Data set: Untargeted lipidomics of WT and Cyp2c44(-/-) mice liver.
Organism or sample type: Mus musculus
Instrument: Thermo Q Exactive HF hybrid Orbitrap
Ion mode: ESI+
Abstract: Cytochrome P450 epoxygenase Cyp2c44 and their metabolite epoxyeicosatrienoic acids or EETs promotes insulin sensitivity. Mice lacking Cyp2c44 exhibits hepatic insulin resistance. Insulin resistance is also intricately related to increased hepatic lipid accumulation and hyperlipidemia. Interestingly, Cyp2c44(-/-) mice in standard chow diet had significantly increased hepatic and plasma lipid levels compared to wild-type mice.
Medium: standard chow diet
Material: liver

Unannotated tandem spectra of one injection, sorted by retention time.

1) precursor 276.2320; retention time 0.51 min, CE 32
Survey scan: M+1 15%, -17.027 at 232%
67.0541 94
79.0542 87
81.0698 100
93.0698 93
95.0854 81
107.0853 72
121.1008 70
221.1163 61
241.1061 67
258.1925 65

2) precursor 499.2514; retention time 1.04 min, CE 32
59.0603 9
97.0645 13
123.0412 31
123.0795 14
137.0569 18
139.0732 12
181.0833 24
213.2590 22
300.9799 10
499.2443 100

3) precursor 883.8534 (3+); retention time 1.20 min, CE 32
227.1020 7
528.2399 8
560.3224 7
813.1337 75
813.4672 100
813.8011 66
814.1346 23
883.8477 15
1119.6359 7
1219.6875 8

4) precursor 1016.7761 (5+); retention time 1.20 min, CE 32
640.8914 68
641.3932 52
1016.7714 100
1115.9514 53
1116.2865 36
1267.3447 48
1267.6802 93
1268.0168 73
1268.3524 58
1268.6848 38

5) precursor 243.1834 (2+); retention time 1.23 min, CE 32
62.0601 14
81.0698 12
102.0912 87
123.1166 30
193.1381 28
202.1072 8
243.1827 100
302.1959 41
345.2383 8
424.3057 8

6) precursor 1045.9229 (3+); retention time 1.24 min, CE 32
287.1412 3
356.1628 4
455.2310 2
1003.5633 2
1040.2500 3
1040.5770 4
1040.9092 2
1041.2531 2
1045.9142 100
1230.6354 2

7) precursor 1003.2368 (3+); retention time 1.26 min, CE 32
356.1638 6
889.8277 3
965.5375 4
965.8763 8
966.2051 4
966.5597 4
997.8845 4
998.5559 4
1003.2278 100
1004.8990 4

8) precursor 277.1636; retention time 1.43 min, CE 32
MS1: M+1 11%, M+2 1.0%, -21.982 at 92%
277.1056 3
277.1631 100

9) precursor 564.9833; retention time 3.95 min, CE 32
69.0696 38
95.0852 37
97.0645 88
99.0435 56
101.0596 55
113.0591 46
123.0797 98
169.0856 36
214.7966 100
300.9896 45

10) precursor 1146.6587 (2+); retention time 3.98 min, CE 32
184.0729 80
198.0884 18
240.0995 7
386.0625 5
531.2482 4
550.3276 10
568.3373 5
590.3128 9
862.9918 5
1146.6648 100

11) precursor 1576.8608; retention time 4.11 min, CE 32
119.0852 3
131.0850 3
133.1006 2
145.1007 2
212.8637 6
300.9924 3
385.2730 81
385.3306 3
526.2916 100
527.2932 4

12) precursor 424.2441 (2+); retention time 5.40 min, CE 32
60.0808 12
127.0322 11
135.0801 37
185.0977 10
186.1054 11
296.1238 8
310.1150 20
326.1102 11
424.2440 100
457.1682 16

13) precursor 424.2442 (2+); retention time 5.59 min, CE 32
60.0808 11
127.0322 8
135.0801 26
184.0897 8
184.5940 7
185.0974 11
186.1056 13
310.1151 9
402.2489 8
424.2448 100

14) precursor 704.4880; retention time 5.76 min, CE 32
60.0808 4
71.0730 2
86.0963 26
104.1068 2
124.9995 11
184.0729 100
521.3432 20
645.3372 9
704.4786 18

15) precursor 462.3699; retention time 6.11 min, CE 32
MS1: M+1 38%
60.0808 3
86.0963 18
124.9996 11
184.0729 100
462.3653 4

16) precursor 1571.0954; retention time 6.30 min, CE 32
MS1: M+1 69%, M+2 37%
116.4094 3
124.9996 7
184.0728 64
506.3593 10
524.3696 40
1047.7345 100
1048.7316 6
1571.0908 3

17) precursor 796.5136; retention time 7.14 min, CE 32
60.0808 5
86.0963 21
104.1068 2
124.9995 13
184.0728 100
313.2735 2
637.4835 5
655.4952 2
778.5313 10

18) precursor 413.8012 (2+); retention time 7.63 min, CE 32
86.0963 18
95.0854 5
124.9995 10
179.1428 4
184.0728 100
331.2626 7
387.2887 9
413.8006 55
643.5302 12
644.5347 5

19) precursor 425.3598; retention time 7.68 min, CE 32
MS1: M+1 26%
57.0699 1
69.0697 1
81.0696 1
95.0490 1
95.0851 1
109.1010 1
123.0801 1
151.0755 1
301.0103 1
425.3592 100

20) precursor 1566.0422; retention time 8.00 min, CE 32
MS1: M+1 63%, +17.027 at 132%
124.9996 11
184.0729 100
780.5534 2
804.5547 58
805.5571 5

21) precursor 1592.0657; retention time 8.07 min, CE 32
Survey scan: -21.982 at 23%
124.9995 14
184.0728 100
185.0763 6
830.5699 43
831.5732 42

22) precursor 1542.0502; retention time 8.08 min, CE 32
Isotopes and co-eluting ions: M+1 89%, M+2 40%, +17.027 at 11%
124.9996 11
184.0729 100
780.5547 70
781.5562 4
804.5558 3

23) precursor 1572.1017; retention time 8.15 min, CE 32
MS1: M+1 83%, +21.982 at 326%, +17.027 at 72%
124.9995 13
174.6698 2
184.0728 100
185.0760 2
766.5413 3
780.5522 4
792.5540 4
806.5695 3
1572.0979 59

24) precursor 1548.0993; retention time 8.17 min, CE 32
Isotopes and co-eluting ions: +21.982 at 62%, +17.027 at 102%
124.9995 13
172.1149 3
184.0728 100
185.0762 7
756.5551 3
757.5583 3
792.5548 3
793.5573 2
1548.1072 3

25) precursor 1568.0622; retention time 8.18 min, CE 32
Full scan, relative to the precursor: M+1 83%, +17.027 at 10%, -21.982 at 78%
124.9996 11
184.0729 100
780.5547 67
781.5582 6
806.5703 6

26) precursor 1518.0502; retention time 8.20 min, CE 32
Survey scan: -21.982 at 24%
124.9996 11
184.0729 100
185.0764 6
756.5547 14
757.5579 13
780.5548 22
781.5583 21
782.5668 3

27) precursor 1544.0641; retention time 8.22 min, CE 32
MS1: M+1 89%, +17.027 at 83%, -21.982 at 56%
124.9996 12
184.0729 100
185.0763 3
756.5540 8
780.5536 3
781.5597 3
782.5701 55
783.5728 4
806.5707 6

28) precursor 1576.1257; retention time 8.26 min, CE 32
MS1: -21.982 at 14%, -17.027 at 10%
124.9995 13
175.1177 3
184.0729 100
185.0763 5
782.5708 2
794.5710 2
1576.1240 70

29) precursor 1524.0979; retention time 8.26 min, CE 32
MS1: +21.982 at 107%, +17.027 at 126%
124.9995 11
169.3367 2
184.0729 100
756.5546 3
768.5564 3
1524.0975 70

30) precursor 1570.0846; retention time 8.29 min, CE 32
124.9996 13
184.0729 100
185.0764 6
806.5704 40
807.5738 39

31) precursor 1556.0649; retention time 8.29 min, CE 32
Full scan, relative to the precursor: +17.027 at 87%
124.9995 12
184.0729 100
185.0766 7
212.9629 2
806.5712 37
807.5735 38
808.5792 2

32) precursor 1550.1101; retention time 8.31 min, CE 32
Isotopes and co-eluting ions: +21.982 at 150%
124.9995 13
172.3387 2
184.0728 100
185.0762 6
744.5545 2
806.5702 3
807.5729 2
1550.1215 4

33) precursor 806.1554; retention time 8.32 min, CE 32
60.0808 5
86.0963 23
124.9995 14
184.0728 100

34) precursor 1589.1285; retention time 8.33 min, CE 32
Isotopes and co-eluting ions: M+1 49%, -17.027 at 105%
124.9995 13
176.5629 3
184.0729 100
185.0763 6
806.5698 3
1589.1307 72

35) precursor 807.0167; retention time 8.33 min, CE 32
60.0808 5
86.0963 20
124.9996 13
184.0729 100

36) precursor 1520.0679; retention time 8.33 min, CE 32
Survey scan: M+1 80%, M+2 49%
124.9995 12
184.0729 100
756.5548 6
806.5703 62
807.5692 3

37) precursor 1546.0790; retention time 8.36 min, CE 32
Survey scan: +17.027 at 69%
124.9995 12
184.0728 100
782.5722 2
806.5702 67
807.5737 9
808.5793 4

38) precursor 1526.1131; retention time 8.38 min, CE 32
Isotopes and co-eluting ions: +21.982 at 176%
124.9995 11
169.6723 3
184.0728 100
185.0762 6
744.5558 3
782.5705 3
783.5733 2

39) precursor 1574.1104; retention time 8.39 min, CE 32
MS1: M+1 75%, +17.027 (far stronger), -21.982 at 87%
124.9995 11
184.0728 100
185.0764 4
782.5701 37
783.5732 11
784.5762 5
808.5880 3
809.5883 4
810.5929 2

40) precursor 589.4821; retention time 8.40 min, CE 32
60.0012 77
69.0701 86
217.2621 100
300.9834 96

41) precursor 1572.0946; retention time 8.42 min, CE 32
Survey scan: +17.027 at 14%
124.9995 12
184.0729 100
782.5704 44
783.5731 3
808.5861 17

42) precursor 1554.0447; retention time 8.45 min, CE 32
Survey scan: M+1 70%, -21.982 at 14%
117.0698 4
124.9996 12
131.0852 5
184.0729 100
185.0764 9
623.5037 66
649.5195 73
650.5238 4
764.5235 44
790.5403 52

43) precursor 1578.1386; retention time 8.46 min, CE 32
124.9995 13
175.3421 3
184.0728 100
758.5701 5
820.5856 4
1578.1436 75

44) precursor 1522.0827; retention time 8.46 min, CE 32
124.9995 12
184.0729 100
185.0763 6
758.5703 43
759.5732 39

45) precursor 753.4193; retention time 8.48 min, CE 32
58.9740 26
82.0566 32
82.9759 26
300.9781 100

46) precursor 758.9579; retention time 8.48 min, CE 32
60.0808 4
86.0963 17
124.9995 10
184.0728 100

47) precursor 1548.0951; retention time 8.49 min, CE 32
124.9995 10
184.0728 100
758.5701 55
759.5723 3
784.5849 15

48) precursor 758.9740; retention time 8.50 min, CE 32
60.0808 5
86.0963 20
124.9995 12
184.0728 100

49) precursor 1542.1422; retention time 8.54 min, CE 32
124.9995 12
171.3420 2
184.0728 100
758.5705 3
784.5856 3
1542.1429 65

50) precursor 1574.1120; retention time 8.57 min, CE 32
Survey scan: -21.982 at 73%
124.9995 13
184.0729 100
784.5854 7
808.5864 3
810.6003 3
834.6016 64
835.6044 5

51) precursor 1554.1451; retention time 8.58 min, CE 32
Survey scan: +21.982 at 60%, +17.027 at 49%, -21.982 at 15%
124.9995 12
172.6753 2
184.0728 100
185.0763 2
758.5679 2
796.5881 2
1554.1458 67

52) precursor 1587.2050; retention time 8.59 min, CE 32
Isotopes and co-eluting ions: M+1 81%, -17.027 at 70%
124.9995 13
176.3484 3
184.0727 100
753.6139 4
834.6016 4
1587.2017 70

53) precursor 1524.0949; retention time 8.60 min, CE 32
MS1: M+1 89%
124.9995 11
184.0729 100
758.5701 12
784.5854 39
785.5889 3
834.6017 14

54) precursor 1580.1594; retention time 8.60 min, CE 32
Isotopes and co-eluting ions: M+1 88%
124.9995 12
175.5660 3
184.0729 100
746.5701 4
834.6025 4
1580.1599 73

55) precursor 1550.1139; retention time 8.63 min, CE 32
124.9995 12
184.0728 100
185.0762 6
834.6017 39
835.6044 44

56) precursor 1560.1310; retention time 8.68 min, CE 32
124.9996 12
184.0729 100
810.6015 63
811.6035 4

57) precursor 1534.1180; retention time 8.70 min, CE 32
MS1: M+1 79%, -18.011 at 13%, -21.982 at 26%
124.9995 12
184.0728 100
185.0762 7
810.6013 39
811.6046 41

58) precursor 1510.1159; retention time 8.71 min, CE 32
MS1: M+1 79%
124.9995 10
184.0728 100
760.5853 56
761.5883 4
786.6017 11

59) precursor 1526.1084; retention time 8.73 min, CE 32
124.9995 11
184.0729 100
185.0763 2
734.5702 70
735.5741 5

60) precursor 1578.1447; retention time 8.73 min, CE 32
124.9995 12
184.0728 100
185.0761 6
786.6013 38
787.6044 37

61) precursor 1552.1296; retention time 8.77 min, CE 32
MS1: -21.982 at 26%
124.9996 10
184.0729 100
185.0765 5
760.5859 35
761.5897 27
786.6019 16

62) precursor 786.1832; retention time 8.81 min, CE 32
60.0809 5
86.0963 23
124.9996 13
184.0729 100

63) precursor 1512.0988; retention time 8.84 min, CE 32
341.3047 37
342.3080 11
603.5341 100
604.5375 80
627.5350 82
628.5385 67
744.5549 47
745.5582 42
768.5544 62
769.5579 62

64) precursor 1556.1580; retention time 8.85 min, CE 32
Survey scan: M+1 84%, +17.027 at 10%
124.9996 11
184.0729 100
786.6017 3
787.6057 4
788.6086 2
812.6172 60
813.6196 4
838.6335 2

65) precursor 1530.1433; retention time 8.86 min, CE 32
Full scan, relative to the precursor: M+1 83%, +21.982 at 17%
124.9996 11
184.0729 100
760.5883 2
786.6014 27
812.6173 12

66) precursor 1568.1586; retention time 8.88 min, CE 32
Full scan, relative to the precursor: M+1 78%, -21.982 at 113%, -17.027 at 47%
124.9996 10
184.0729 100
185.0762 3
774.6024 2
786.6025 3
797.6295 2
800.6173 44
801.6215 2
824.6180 7

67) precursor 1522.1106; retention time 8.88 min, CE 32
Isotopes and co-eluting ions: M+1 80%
124.9996 11
184.0728 100
392.2917 13
603.5339 35
629.5504 35
637.5556 10
744.5541 15
752.5594 14
770.5696 18
778.5746 26

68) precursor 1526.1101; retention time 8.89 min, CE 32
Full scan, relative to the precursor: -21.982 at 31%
109.1010 7
124.9994 7
184.0729 59
355.3201 24
603.5341 100
604.5364 7
641.5507 88
744.5546 49
774.6033 9
782.5708 72

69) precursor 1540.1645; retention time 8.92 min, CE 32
124.9995 11
184.0729 100
185.0763 6
629.5505 2
630.5532 2
788.6172 37
789.6207 35

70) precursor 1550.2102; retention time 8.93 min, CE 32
124.9995 12
172.2382 3
184.0728 100
762.6017 3
788.6174 3
1550.2058 75

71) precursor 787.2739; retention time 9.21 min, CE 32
60.0808 3
86.0963 14
124.9995 8
184.0729 100

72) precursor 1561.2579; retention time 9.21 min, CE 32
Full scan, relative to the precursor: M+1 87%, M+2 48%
124.9996 11
184.0729 100
787.6698 52
788.6727 4

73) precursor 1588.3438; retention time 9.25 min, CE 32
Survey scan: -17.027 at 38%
124.9995 13
176.5863 3
184.0728 100
185.0762 5
787.6702 3
788.6730 3
801.6849 3
802.6849 3
1588.3402 2

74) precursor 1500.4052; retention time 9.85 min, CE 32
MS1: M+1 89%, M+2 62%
167.0550 47
221.0841 38
225.0425 68
239.0946 89
299.0613 100
355.0692 83
356.0701 32
359.0278 39
429.0878 64
503.1064 32

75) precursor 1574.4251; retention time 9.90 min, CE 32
149.0446 31
167.0550 54
221.0841 37
225.0426 74
239.0946 92
299.0613 100
355.0692 93
356.0699 30
359.0280 41
429.0877 66

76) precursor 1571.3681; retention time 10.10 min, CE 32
184.0727 30
214.2501 36
575.5052 68
576.5031 48
577.5187 87
578.5236 35
601.5153 100
602.5210 61
874.7903 75
875.7913 72

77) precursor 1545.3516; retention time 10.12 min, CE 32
109.1007 21
123.1167 24
184.0729 46
263.2358 11
300.9962 30
549.4833 10
551.5045 42
575.5023 100
577.5158 26
848.7693 59

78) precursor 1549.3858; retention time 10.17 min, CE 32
109.1011 8
121.1010 9
184.0726 10
300.9905 8
577.5179 100
578.5228 52
603.5344 58
604.5370 29
876.8036 43
877.8063 50

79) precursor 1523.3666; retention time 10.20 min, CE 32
109.1010 10
123.1167 6
135.1160 7
184.0731 9
300.9606 7
301.0026 21
462.2084 5
551.5027 40
577.5196 100
850.7878 36

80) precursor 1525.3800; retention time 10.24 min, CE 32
109.1010 18
184.0724 31
300.9762 41
575.5005 17
577.5181 100
578.5210 57
603.5325 63
604.5366 33
876.8018 44
877.8079 50

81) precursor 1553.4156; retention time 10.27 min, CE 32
184.0733 28
215.8983 23
577.5154 35
603.5367 46
605.5518 100
606.5519 67
631.5648 36
632.5671 24
904.8315 48
905.8391 84

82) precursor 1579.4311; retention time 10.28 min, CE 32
109.1009 39
184.0724 100
301.0009 61
603.5312 60
604.5363 38
631.5720 91
632.5681 56
633.5834 49
930.8513 75
931.8518 95

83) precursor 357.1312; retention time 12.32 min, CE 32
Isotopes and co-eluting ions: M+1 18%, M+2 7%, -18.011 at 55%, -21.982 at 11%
81.0695 3
90.9763 5
97.0645 4
109.0643 3
109.1006 4
113.0592 3
225.0511 5
288.9207 5
300.9842 3
357.1295 100

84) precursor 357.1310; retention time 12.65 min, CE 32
72.0810 8
81.0697 7
95.0856 8
97.0647 13
113.0593 12
115.0751 7
123.0801 12
169.0843 8
225.0530 8
357.1309 100
